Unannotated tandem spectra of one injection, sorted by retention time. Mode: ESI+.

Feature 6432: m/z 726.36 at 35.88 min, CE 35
221.28:6 251.22:5 341.45:5 397.22:6 399.20:6 413.29:5 445.46:8 467.55:11 472.89:6 480.28:6 484.23:5 485.47:7 546.24:6 554.39:11 559.56:6 567.44:10 570.18:5 570.86:16 579.11:7 609.30:100 626.29:16 627.15:6 628.17:4 645.56:8 666.72:12 682.43:8 685.55:6 707.47:34 708.21:39 709.27:5 716.67:6

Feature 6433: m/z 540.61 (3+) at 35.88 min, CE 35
184.89:19 227.17:24 340.35:30 341.49:36 351.12:100 360.81:14 363.22:27 369.06:7 411.49:55 438.90:32 455.24:18 464.28:59 465.42:38 470.03:16 495.87:42 509.35:42 510.89:31 511.99:15 522.40:38 524.89:21 526.44:75 529.83:29 564.87:39 667.14:43 675.53:43

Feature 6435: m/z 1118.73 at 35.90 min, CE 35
373.30:24 648.35:100 666.58:45 667.32:60 750.39:59 851.54:55 1059.10:45 1091.83:15 1100.54:27

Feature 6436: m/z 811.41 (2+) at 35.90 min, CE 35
666.21:12 680.18:42 680.99:12 723.19:16 727.78:6 736.73:100 737.51:30 788.24:14 789.06:6 793.56:12 1065.43:5 1066.53:5 1164.58:14 1165.59:18 1221.56:6 1222.57:9

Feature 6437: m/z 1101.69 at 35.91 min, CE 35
485.25:14 486.30:6 504.30:4 607.34:9 632.32:4 647.29:29 665.35:100 891.34:5 892.34:5 970.32:5 988.49:5 1043.59:18 1083.70:31

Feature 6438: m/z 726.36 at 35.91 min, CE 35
323.46:7 391.45:5 492.21:7 519.50:7 563.27:4 578.49:8 601.53:21 608.03:24 609.31:100 612.49:22 614.49:5 627.45:8 669.73:6 707.56:38 708.57:16 710.04:5

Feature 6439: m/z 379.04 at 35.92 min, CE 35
309.95:32 310.98:100

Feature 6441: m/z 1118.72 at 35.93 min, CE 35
956.25:43 1100.32:100

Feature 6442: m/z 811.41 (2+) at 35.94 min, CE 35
666.08:14 679.80:24 680.57:30 722.67:12 727.76:6 736.60:100 737.45:18 787.84:10 788.59:13 793.11:8 794.09:6 1065.41:6 1164.51:15 1165.52:11 1221.55:5 1222.55:4

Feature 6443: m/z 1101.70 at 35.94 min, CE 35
339.29:5 485.28:17 486.31:6 504.26:4 598.36:6 607.36:7 647.30:28 665.27:100 891.64:6 970.48:6 1043.48:17 1083.64:33

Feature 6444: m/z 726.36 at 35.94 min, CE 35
395.17:12 401.41:7 413.65:12 418.17:18 426.32:20 440.26:21 456.02:12 486.37:18 500.38:11 514.70:6 567.24:13 591.11:11 598.82:11 605.96:9 608.22:100 609.27:68 612.66:5 614.39:10 627.36:11 628.31:33 635.57:11 637.98:6 667.11:4 682.25:5 689.34:8 707.50:40 708.26:52

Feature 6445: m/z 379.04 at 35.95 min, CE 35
309.99:30 311.02:100

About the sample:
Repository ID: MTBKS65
